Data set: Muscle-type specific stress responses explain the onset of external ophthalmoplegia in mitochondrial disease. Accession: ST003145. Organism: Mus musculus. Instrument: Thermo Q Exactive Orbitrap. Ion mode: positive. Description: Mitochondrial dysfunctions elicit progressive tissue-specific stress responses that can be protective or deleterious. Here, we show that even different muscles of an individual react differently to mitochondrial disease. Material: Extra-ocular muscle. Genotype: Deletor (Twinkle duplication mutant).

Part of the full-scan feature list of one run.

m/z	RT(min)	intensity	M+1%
173.092	5.20	2.4e5	-
481.187	5.20	2.0e5	-
313.176	5.20	1.3e5	-
186.088	5.20	1.1e5	-
183.138	5.20	9.3e4	-
268.092	5.22	2.0e6	-
127.050	5.22	2.2e5	-
186.149	5.22	1.1e5	-
104.107	5.24	2.8e5	-
163.075	5.24	8.1e4	-
129.055	5.24	7.8e4	-
267.641	5.24	7.7e4	-
584.196	5.26	5.8e5	28
132.066	5.26	4.4e5	-
241.059	5.26	3.2e5	-
136.022	5.26	2.8e5	-
114.055	5.26	2.6e5	-
355.055	5.26	9.8e4	-
143.082	5.26	7.9e4	-
139.050	5.28	1.5e6	8
198.113	5.28	1.1e5	-
223.048	5.28	1.1e5	-
388.341	5.28	1.1e5	-
142.069	5.28	9.0e4	-
129.066	5.28	8.0e4	-
268.145	5.30	1.1e5	-
299.258	5.30	8.5e4	-
197.154	5.30	8.3e4	-
123.056	5.32	1.7e6	-
124.112	5.32	7.4e5	8
218.212	5.32	6.0e5	-
199.037	5.32	1.8e5	-
239.149	5.32	1.5e5	-
268.059	5.32	1.4e5	-
107.070	5.32	9.9e4	-
202.144	5.32	8.1e4	-
104.071	5.34	2.0e6	-
184.170	5.34	7.9e5	-
240.143	5.34	2.7e5	-
302.197	5.34	1.9e5	-
